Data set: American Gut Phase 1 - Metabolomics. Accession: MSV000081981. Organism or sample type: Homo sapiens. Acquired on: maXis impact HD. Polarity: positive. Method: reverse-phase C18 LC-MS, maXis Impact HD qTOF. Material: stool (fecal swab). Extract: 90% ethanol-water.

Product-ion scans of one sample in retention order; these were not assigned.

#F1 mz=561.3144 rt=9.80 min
m/z 175.138(1085); 226.119(1557); 227.205(1415); 261.227(1132); 265.249(1321); 282.266(1698); 299.303(3348); 310.311(5706); 469.329(1226); 515.328(4764); 516.317(1274); 558.468(1321); 559.381(10000); 559.522(2029)

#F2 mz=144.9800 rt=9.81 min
m/z 121.965(10000); 122.970(449); 131.961(1334); 144.980(2079)

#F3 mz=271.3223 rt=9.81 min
m/z 85.102(10000); 86.106(5254); 99.117(3559); 109.053(5933); 189.166(4916); 236.125(3050); 254.245(3899)

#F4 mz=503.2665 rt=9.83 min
m/z 100.936(6593); 209.104(4774); 252.269(5229); 255.235(5908); 308.262(7272); 312.295(4092); 332.987(4092); 436.232(5229); 437.826(7731); 445.394(6135); 457.283(10000); 501.295(4774); 501.340(8183); 501.376(4774)

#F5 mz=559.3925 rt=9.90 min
m/z 88.048(3581); 119.049(4570); 124.086(4570); 133.080(3088); 179.078(3952); 205.102(4323); 213.155(3952); 223.062(2964); 284.295(3333); 324.189(2717); 411.270(2964); 515.319(10000); 556.380(3333); 557.332(4818)

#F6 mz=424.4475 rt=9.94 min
m/z 87.043(644); 165.075(451); 200.193(708); 228.232(858); 236.935(472); 256.257(408); 298.303(472); 331.197(729); 373.267(472); 379.300(472); 407.333(880); 422.216(386); 422.346(558); 424.451(10000)

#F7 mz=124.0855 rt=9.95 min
m/z 83.060(590); 124.087(10000)

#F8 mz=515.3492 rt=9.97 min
m/z 81.036(991); 84.043(1884); 137.054(676); 176.963(676); 216.165(604); 326.227(604); 336.961(676); 385.210(507); 469.338(531); 512.489(483); 513.006(773); 513.436(724); 513.510(604); 515.355(10000)

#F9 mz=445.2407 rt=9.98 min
m/z 138.054(361); 161.135(402); 269.178(347); 312.297(264); 342.192(305); 375.198(305); 399.157(236); 399.231(471); 400.211(264); 427.175(277); 443.307(1567); 443.329(1831); 443.391(319); 445.235(10000)

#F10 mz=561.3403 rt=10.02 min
m/z 125.084(629); 264.266(979); 264.742(594); 281.293(559); 282.281(542); 309.320(734); 310.305(542); 311.277(472); 371.043(822); 515.307(507); 515.328(525); 558.560(490); 559.384(10000); 559.515(2046)

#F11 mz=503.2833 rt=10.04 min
m/z 175.098(576); 257.152(506); 354.712(715); 357.259(471); 399.246(855); 457.274(436); 466.963(436); 478.874(681); 482.955(524); 500.318(628); 500.365(751); 501.313(1309); 501.342(1780); 503.283(10000)

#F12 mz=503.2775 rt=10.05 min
m/z 141.092(718); 179.182(856); 227.193(939); 255.229(608); 311.284(718); 437.193(663); 457.269(690); 457.309(1354); 458.297(663); 471.770(580); 500.477(773); 501.339(1409); 501.385(1824); 503.279(10000)

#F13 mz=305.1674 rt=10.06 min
m/z 114.090(6128); 136.089(5161); 204.056(10000); 236.897(8066); 303.225(7095)

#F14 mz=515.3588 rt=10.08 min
m/z 84.042(690); 135.112(713); 176.963(579); 251.026(579); 256.263(557); 291.828(646); 305.190(579); 380.218(668); 399.238(557); 435.347(535); 508.652(557); 512.490(735); 513.319(1381); 515.354(10000)

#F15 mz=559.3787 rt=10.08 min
m/z 87.045(1084); 117.088(616); 226.119(813); 345.734(837); 432.099(640); 437.191(665); 472.110(961); 512.877(616); 515.326(1798); 525.362(1133); 556.384(690); 557.269(961); 557.398(788); 559.384(10000)

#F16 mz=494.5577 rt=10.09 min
m/z 87.044(397); 98.985(936); 172.871(444); 242.285(460); 257.224(413); 267.172(778); 283.172(397); 334.807(413); 436.369(492); 489.803(413); 491.318(428); 492.314(428); 492.495(444); 494.563(10000)

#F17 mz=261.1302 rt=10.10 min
m/z 133.818(1246); 147.083(729); 261.129(10000)

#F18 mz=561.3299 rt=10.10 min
m/z 83.050(670); 215.138(645); 282.281(1934); 310.309(3376); 311.279(1289); 325.212(670); 434.001(748); 457.280(1779); 515.320(876); 558.410(902); 559.376(5801); 559.464(1057); 559.514(3015); 561.326(10000)

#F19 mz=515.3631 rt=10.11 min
m/z 80.950(4074); 84.045(4813); 129.147(5555); 133.100(5184); 229.213(5742); 229.238(4442); 411.257(4813); 469.314(4813); 471.254(4074); 472.813(5184); 489.139(5555); 499.495(7033); 512.460(7775); 513.512(10000)

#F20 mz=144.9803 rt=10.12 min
m/z 121.008(374); 121.965(10000); 131.961(2061); 144.981(4546)

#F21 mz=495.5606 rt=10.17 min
m/z 97.066(2517); 98.984(4966); 230.240(1769); 255.230(1632); 261.156(3333); 334.817(2449); 379.789(1632); 426.799(1632); 454.964(1769); 457.058(1837); 457.346(1700); 481.284(1904); 493.350(1700); 495.565(10000)

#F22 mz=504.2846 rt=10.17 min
m/z 89.059(1129); 109.090(1613); 227.098(1344); 245.098(1236); 283.141(1559); 310.932(1129); 311.294(1452); 337.036(1829); 338.341(1236); 437.199(1291); 457.285(4625); 501.335(1452); 501.386(1236); 504.290(10000)

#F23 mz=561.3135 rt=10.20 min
m/z 124.089(1085); 170.052(485); 277.272(531); 282.273(1085); 299.147(577); 310.308(485); 333.800(716); 457.269(508); 469.301(554); 495.857(577); 515.323(2448); 559.381(10000); 559.464(577); 559.526(2170)

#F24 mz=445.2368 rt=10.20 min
m/z 89.059(1005); 165.089(707); 188.038(1033); 200.174(571); 225.013(598); 292.118(598); 303.038(734); 320.913(544); 341.192(598); 385.277(571); 399.241(571); 443.050(1196); 443.301(3452); 445.241(10000)

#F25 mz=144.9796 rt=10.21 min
m/z 121.966(10000); 122.968(768); 131.963(2527); 132.959(352); 144.981(2930)

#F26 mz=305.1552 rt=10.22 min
m/z 143.891(961); 158.079(751); 223.172(540); 303.142(841); 303.312(601); 305.159(10000)

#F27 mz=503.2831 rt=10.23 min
m/z 128.116(865); 207.021(801); 213.108(641); 227.085(897); 258.766(513); 289.181(769); 299.150(673); 384.282(705); 457.276(1603); 501.302(705); 501.343(2595); 503.280(10000)

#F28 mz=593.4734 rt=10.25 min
m/z 134.106(355); 227.211(406); 283.256(355); 310.314(1100); 311.290(355); 345.975(474); 355.178(355); 476.801(1438); 589.938(575); 590.376(914); 590.421(1083); 591.355(1337); 591.535(423); 593.472(10000)

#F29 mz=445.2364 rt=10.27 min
m/z 124.083(493); 135.116(610); 184.884(563); 204.183(751); 213.036(563); 233.224(469); 399.248(1033); 400.237(610); 403.000(469); 429.229(493); 443.254(1010); 443.301(2839); 443.324(2629); 445.241(10000)

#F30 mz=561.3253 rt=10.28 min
m/z 184.089(756); 198.182(756); 282.279(1726); 285.140(1300); 367.741(828); 373.217(733); 457.286(780); 515.323(1442); 530.887(875); 558.348(756); 558.468(780); 559.382(9053); 559.515(1324); 561.330(10000)

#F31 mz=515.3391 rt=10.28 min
m/z 208.859(3461); 333.333(7112); 346.166(3654); 348.276(4038); 349.184(4613); 429.213(3654); 479.252(3654); 479.313(4613); 486.733(4613); 497.471(3654); 508.821(4613); 512.384(4038); 512.459(10000); 513.369(9613)

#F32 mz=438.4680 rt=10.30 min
m/z 98.984(10000); 109.098(403); 135.120(484); 268.175(786); 329.191(403); 329.278(585); 332.053(464); 339.211(443); 341.318(484); 372.162(383); 379.168(565); 412.966(343); 435.766(323); 438.468(2561)

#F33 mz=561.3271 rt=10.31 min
m/z 211.173(651); 282.278(1130); 423.382(536); 457.272(1111); 513.387(709); 514.209(555); 515.333(1456); 516.341(575); 519.003(709); 557.851(1035); 559.132(1035); 559.380(9004); 559.523(1954); 561.320(10000)

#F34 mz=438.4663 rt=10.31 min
m/z 89.061(685); 98.984(10000); 116.994(936); 120.040(525); 129.987(639); 173.136(776); 203.124(708); 227.203(639); 242.241(753); 267.169(571); 284.291(434); 377.189(571); 436.178(457); 438.465(2238)

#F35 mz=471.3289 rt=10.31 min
m/z 133.086(1167); 135.120(875); 283.253(424); 429.190(610); 468.351(583); 468.415(530); 469.144(637); 469.466(451); 471.327(10000)

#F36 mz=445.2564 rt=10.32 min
m/z 152.079(1951); 166.982(1870); 179.075(2845); 208.957(2601); 232.087(2845); 310.140(2764); 332.138(4309); 352.678(3658); 381.703(2439); 399.231(4879); 400.245(4389); 409.327(1951); 443.300(10000); 443.334(9590)

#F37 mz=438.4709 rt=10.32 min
m/z 98.984(10000); 99.984(550); 157.014(584); 169.200(481); 175.070(430); 201.159(447); 217.112(567); 268.166(498); 284.109(447); 378.742(567); 425.326(395); 438.469(1323)

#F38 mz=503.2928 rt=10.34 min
m/z 119.085(4267); 190.997(3047); 191.114(3414); 247.208(2804); 251.125(3171); 257.137(2439); 457.283(10000); 458.310(3047); 459.342(2439); 460.312(5608); 500.441(5243); 501.212(2316); 501.305(2804); 501.361(3659)

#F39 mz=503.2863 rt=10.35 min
m/z 140.081(685); 191.183(710); 209.196(787); 227.199(660); 311.294(685); 363.159(736); 369.201(533); 399.222(558); 427.160(558); 447.732(762); 457.281(1244); 458.279(1015); 500.328(762); 503.287(10000)

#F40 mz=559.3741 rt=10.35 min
m/z 83.087(1542); 117.088(1194); 133.089(1294); 161.139(2289); 306.281(2090); 313.281(1194); 319.180(1194); 338.183(1343); 359.206(2040); 411.282(1194); 515.323(3135); 557.372(1343); 557.434(1493); 559.379(10000)

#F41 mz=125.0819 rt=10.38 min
m/z 116.973(3878); 125.085(10000)

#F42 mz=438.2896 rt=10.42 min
m/z 82.982(688); 98.984(10000); 135.961(390); 137.894(372); 164.992(446); 242.287(967); 293.164(520); 316.187(446); 427.139(334); 435.359(316); 436.207(353); 438.285(1487)

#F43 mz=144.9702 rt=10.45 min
m/z 80.938(361); 105.897(371); 120.068(424); 121.966(10000); 131.960(1763)

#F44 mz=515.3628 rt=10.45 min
m/z 89.046(4823); 129.071(5538); 227.202(3394); 241.047(4823); 256.258(4107); 263.794(5358); 267.225(3930); 285.245(6073); 303.159(8214); 402.314(4465); 431.346(4645); 469.299(10000); 512.467(3930); 513.399(5180)

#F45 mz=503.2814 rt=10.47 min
m/z 106.966(734); 138.967(621); 190.901(1045); 206.991(734); 233.051(678); 399.235(1130); 457.280(1780); 459.317(734); 459.352(593); 501.287(706); 501.321(678); 501.381(2090); 501.481(706); 503.286(10000)

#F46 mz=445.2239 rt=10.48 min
m/z 183.067(1965); 186.998(1387); 215.027(2254); 311.298(3467); 337.831(1330); 341.196(1098); 352.680(1560); 365.173(1156); 399.239(3814); 400.254(1156); 431.214(1330); 443.235(1271); 443.286(3814); 443.336(10000)

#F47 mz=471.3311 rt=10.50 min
m/z 87.042(641); 95.086(1198); 175.146(696); 184.980(557); 227.195(1532); 263.119(641); 283.168(557); 343.816(696); 407.974(752); 426.317(613); 427.262(696); 468.540(975); 469.218(585); 471.334(10000)

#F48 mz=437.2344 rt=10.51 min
m/z 85.094(334); 87.044(411); 89.057(309); 98.984(10000); 116.998(347); 119.083(321); 243.223(309); 268.171(347); 317.243(309); 394.449(347); 437.233(990)
